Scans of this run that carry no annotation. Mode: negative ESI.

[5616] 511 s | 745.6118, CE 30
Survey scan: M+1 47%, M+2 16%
#Product m/z,INTENSITY
70.0600,5176
129.8586,5566
176.0556,5664
192.0769,5146
224.7574,9644
224.7681,10000
499.9480,6074
582.8292,5815

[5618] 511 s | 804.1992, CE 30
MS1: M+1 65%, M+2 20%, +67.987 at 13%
#Product m/z,INTENSITY
63.9484,4819
63.9544,4998
91.0211,4944
95.0543,5244
102.1111,4888
139.0600,4375
165.0400,10000
214.7654,5449
223.0284,8721
260.3122,5547
365.2575,4739
449.2184,5444
548.5894,4927
599.1138,5132
709.8610,5991

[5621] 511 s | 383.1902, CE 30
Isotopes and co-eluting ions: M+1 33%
#Product m/z,INTENSITY
51.9589,558
53.9886,581
84.9375,767
86.9015,643
96.9866,583
99.9246,2952
100.9324,2098
112.9845,1815
115.9196,2603
116.9274,10000
148.1238,573
196.0707,787
222.1992,942
222.2138,2874
242.1689,643
353.1800,701
371.1887,983
383.1900,7021

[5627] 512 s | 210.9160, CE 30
#Product m/z,INTENSITY
63.9760,158
68.9945,205
112.9844,670
115.1341,169
115.9196,353
116.8963,148
116.9287,10000
167.1070,316
178.8579,170
210.9160,7061

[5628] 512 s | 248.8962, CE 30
#Product m/z,INTENSITY
248.9008,57
248.9424,70
248.9493,54
248.9734,10000
248.9972,55
249.0034,53

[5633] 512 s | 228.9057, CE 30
#Product m/z,INTENSITY
68.9945,2561
102.9281,280
112.9846,10000
182.9882,193
196.9156,4778
228.9057,2744

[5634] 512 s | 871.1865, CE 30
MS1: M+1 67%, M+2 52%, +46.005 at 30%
#Product m/z,INTENSITY
68.9945,7290
100.0930,1647
112.9845,10000
139.8417,1432
139.9283,1296
155.8576,1451
178.8142,1381
297.2833,1458
412.2502,1444
462.8831,1416
484.8301,1730
520.8449,1559
537.3634,1603
653.4357,1476

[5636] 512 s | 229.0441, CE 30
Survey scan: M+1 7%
#Product m/z,INTENSITY
68.9945,2761
102.9281,271
112.9845,10000
182.9880,205
196.9155,4563

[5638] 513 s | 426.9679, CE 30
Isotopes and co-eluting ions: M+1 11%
#Product m/z,INTENSITY
57.0819,1260
80.9640,10000
86.8931,1113
137.8217,1168
221.7871,4985
396.3176,1287
406.9614,6792
426.9702,5884

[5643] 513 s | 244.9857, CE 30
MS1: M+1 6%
#Product m/z,INTENSITY
112.9845,117
116.9274,104
118.9231,3206
180.9889,10000
201.8487,196

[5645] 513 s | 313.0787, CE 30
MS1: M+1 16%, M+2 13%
#Product m/z,INTENSITY
57.0364,282
68.9945,388
74.9896,655
91.0209,10000
112.9844,1168
144.9638,3787
186.9752,341
223.1047,341
223.1190,1416

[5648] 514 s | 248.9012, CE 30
#Product m/z,INTENSITY
248.9431,70
248.9494,55
248.9734,10000
248.9971,52
249.0044,59
249.0457,55

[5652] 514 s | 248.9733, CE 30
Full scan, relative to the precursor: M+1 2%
#Product m/z,INTENSITY
248.9425,53
248.9734,10000
249.0037,66

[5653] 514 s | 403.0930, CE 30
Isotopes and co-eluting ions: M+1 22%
#Product m/z,INTENSITY
50.8954,534
52.0158,585
66.0841,607
68.9313,662
68.9350,868
74.8731,709
74.9343,651
75.0892,725
100.9325,7021
115.9196,10000
136.1203,604
158.9746,6021
168.9324,677
218.7550,617
229.7717,687
264.9991,751
287.2367,737
374.9247,709

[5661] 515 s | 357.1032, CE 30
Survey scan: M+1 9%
#Product m/z,INTENSITY
60.9761,181
68.9945,2773
112.9845,10000
162.8383,177
176.2016,178
180.1517,179
224.7919,359
272.0544,171

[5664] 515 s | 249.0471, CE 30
#Product m/z,INTENSITY
154.9729,10000
249.0439,9366

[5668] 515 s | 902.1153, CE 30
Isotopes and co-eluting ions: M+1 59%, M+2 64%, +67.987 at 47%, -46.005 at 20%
#Product m/z,INTENSITY
89.9921,7544
107.0137,7695
151.8640,7139
152.1659,6885
205.1844,7070
247.8746,7456
249.7431,7695
321.9823,10000
384.7818,7622
393.0810,7739
465.8079,8677
490.7580,8091
623.0825,8223
696.5358,7153
720.1307,7861
722.2303,7437
799.8948,7466
813.1288,7744
817.6572,8462
826.6525,8403
855.7230,7734

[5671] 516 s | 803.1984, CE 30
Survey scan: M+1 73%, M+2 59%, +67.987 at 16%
#Product m/z,INTENSITY
74.9895,446
85.9163,210
91.0209,4170
116.1173,178
119.1319,199
131.1682,214
141.9749,217
149.0087,1943
165.0402,10000
171.1394,206
223.0283,8535
239.0598,663
344.0272,208
354.3486,207
455.7751,192
710.4379,251

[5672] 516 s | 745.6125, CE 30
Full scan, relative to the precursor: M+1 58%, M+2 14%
#Product m/z,INTENSITY
68.9175,5596
75.0323,7705
88.9329,6064
224.7677,10000
345.2699,6089
392.0964,6064
542.6652,6870
627.7467,8003
674.0438,6567
741.0023,6733

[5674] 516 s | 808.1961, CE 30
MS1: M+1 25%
#Product m/z,INTENSITY
56.8962,10000
91.0210,8647
102.1167,7036
109.8923,8218
130.0978,7432
168.9860,7915
254.2961,6694
267.1453,6235
269.7505,7505
402.0506,7192
430.2362,7700
752.4802,7915
754.8882,8315
762.1060,7563
767.3435,6958

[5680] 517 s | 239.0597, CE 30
#Product m/z,INTENSITY
91.0209,822
223.0283,10000

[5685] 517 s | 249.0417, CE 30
#Product m/z,INTENSITY
248.9432,74
248.9494,57
248.9735,10000
248.9972,55
249.0043,56
249.0485,50

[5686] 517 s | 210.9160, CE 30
#Product m/z,INTENSITY
82.9762,210
86.0597,182
99.9245,277
112.9845,1003
115.9197,295
116.9286,10000
131.1616,222
131.9983,225
137.8659,225
167.1068,314
173.1637,222
210.9161,6475

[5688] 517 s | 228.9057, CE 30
#Product m/z,INTENSITY
68.9945,2581
102.9281,296
112.9845,10000
182.9882,191
196.9156,4211
228.9057,2438

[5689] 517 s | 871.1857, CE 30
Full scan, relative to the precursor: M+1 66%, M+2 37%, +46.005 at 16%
#Product m/z,INTENSITY
68.9945,5991
83.9785,738
112.9845,10000
147.9774,763
191.9952,811
228.8668,1053
318.2523,969
478.3118,880
478.3559,841
496.4577,808
666.1451,800

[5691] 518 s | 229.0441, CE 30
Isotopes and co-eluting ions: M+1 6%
#Product m/z,INTENSITY
68.9945,2773
102.9281,313
112.9845,10000
182.9881,201
196.9155,4475

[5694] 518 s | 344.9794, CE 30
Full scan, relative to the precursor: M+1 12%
#Product m/z,INTENSITY
54.0632,737
75.0980,745
105.0877,720
119.1241,784
123.9734,840
130.9911,638
143.9177,719
147.0717,751
176.9984,900
221.7927,5264
280.9832,10000
328.9831,734

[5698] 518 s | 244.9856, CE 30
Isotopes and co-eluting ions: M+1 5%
#Product m/z,INTENSITY
112.9847,140
118.9231,3230
180.9888,10000
201.8493,180
244.9862,116

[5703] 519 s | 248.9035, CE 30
#Product m/z,INTENSITY
248.9433,57
248.9734,10000
249.0043,72
249.0443,51

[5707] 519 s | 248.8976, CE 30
#Product m/z,INTENSITY
248.9011,52
248.9427,68
248.9734,10000
248.9970,50
249.0039,55

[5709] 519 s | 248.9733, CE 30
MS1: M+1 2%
#Product m/z,INTENSITY
248.9431,71
248.9495,50
248.9734,10000
249.0045,60

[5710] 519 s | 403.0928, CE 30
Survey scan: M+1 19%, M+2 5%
#Product m/z,INTENSITY
68.9947,517
100.9324,7798
103.8724,523
112.9844,682
115.9196,10000
158.9747,7085
265.2755,544
315.3794,613
370.4182,643

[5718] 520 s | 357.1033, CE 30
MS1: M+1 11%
#Product m/z,INTENSITY
68.9945,2556
112.9845,10000
119.0868,166
121.0289,149
223.0927,382
223.1042,313
285.1483,152

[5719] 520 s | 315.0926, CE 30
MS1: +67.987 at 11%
#Product m/z,INTENSITY
68.9945,2324
70.9132,394
90.9110,433
91.0211,414
112.9845,10000
154.9731,478
156.0410,418
224.8969,1247

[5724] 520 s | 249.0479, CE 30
#Product m/z,INTENSITY
248.9423,62
248.9733,10000
248.9971,53
249.0036,63
249.0451,52

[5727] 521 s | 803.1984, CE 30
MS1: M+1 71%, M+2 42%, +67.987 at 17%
#Product m/z,INTENSITY
61.9635,1423
91.0208,4580
102.1041,1655
107.8694,1602
108.0836,1550
149.0087,2834
165.0402,9795
165.9980,1693
223.0288,10000
238.8139,1606
251.1938,1797
311.7029,1628
405.8673,1844
592.4556,1801
617.3595,1736
660.4780,1832

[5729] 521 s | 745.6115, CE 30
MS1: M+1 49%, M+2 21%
#Product m/z,INTENSITY
81.8809,5312
102.0491,4978
187.1632,5083
224.7532,6826
224.7639,10000
236.2902,5205
254.0202,5044
308.8021,5679
345.6696,5303
570.6556,5591
574.6876,5664
624.6355,5430
691.2753,4905

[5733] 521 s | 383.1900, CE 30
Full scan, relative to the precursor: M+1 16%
#Product m/z,INTENSITY
59.0911,1204
70.9557,1266
99.9246,4729
100.9324,1758
102.1141,1185
112.9845,1794
115.9195,2444
116.9274,9131
212.8860,1359
222.2063,5386
222.2210,2507
320.7148,1355
377.3583,1765
383.1898,10000

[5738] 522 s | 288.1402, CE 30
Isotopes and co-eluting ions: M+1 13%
#Product m/z,INTENSITY
95.9639,1367
99.9246,3823
102.1124,1191
123.1441,1456
133.9982,1175
184.7888,1259
202.0298,1709
203.1673,1311
229.2726,1267
245.0855,10000
255.8775,1648

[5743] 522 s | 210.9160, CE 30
#Product m/z,INTENSITY
57.0441,126
68.9945,142
79.0024,120
86.9320,133
100.9338,156
112.9843,839
115.9195,257
116.8963,144
116.9286,10000
164.9583,127
167.1067,210
178.8578,205
210.9161,6685

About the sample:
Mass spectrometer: Thermo Q Exactive HF-X Orbitrap
Study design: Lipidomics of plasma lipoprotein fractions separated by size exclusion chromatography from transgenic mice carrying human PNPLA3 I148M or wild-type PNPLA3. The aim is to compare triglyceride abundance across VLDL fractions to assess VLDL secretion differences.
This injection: run type: pooled QC; method: reversed phase C30, polarity switching; sec fraction: QC Pool; sample source: Plasma VLDL Fraction; chromatography: Reversed phase; Thermo Accucore C30 (150 x 2.1 mm, 2.6 µm)
Project: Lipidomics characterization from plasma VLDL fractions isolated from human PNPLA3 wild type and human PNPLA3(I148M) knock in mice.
